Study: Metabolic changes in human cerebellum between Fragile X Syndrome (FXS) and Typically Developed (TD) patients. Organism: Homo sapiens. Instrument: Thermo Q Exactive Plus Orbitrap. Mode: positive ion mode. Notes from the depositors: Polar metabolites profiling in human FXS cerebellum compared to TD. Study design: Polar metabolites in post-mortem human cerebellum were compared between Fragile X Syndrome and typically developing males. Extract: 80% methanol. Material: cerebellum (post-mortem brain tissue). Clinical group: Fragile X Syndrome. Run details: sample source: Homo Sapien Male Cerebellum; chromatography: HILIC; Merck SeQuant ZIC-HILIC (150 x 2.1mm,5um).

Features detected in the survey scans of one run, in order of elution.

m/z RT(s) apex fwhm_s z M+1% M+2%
216.123 629 2.5e4 26 - - -
124.112 629 2.2e4 9 - - -
713.577 629 2.0e4 12 - - -
711.935 630 1.9e5 16 - - -
767.162 630 7.5e4 12 - - -
204.148 630 7.2e4 13 - - -
180.102 630 3.4e4 163 - - -
365.036 630 3.1e4 9 - - -
239.106 630 2.8e4 9 - - -
712.079 632 2.7e5 19 - - -
906.006 632 9.7e4 15 - - -
905.915 632 8.3e4 10 - - -
664.807 632 7.0e4 19 - - -
712.436 632 4.8e4 16 - - -
200.128 632 3.5e4 29 - - -
182.165 632 3.0e4 19 - - -
87.056 632 2.5e4 12 - - -
234.939 632 2.2e4 16 - - -
766.468 633 1.1e5 21 - - -
830.757 633 1.0e5 23 - - -
767.084 633 8.7e4 26 - - -
664.874 633 7.6e4 9 - - -
664.942 633 5.1e4 16 - - -
112.018 633 4.6e4 101 - - -
201.645 633 4.3e4 29 - - -
247.140 633 4.3e4 12 - - -
189.122 633 3.7e4 44 - - -
147.055 633 3.2e4 104 - - -
144.066 633 2.3e4 12 - - -
664.607 635 1.3e5 28 - - -
242.642 635 1.1e5 12 - - -
664.673 635 1.0e5 13 - - -
713.292 635 4.8e4 23 - - -
285.200 635 3.1e4 69 - - -
262.907 635 2.5e4 16 - - -
260.934 635 2.3e4 15 - - -
830.507 636 1.7e5 13 - - -
664.740 636 7.6e4 28 - - -
830.256 636 5.8e4 26 - - -
906.188 636 4.4e4 26 - - -
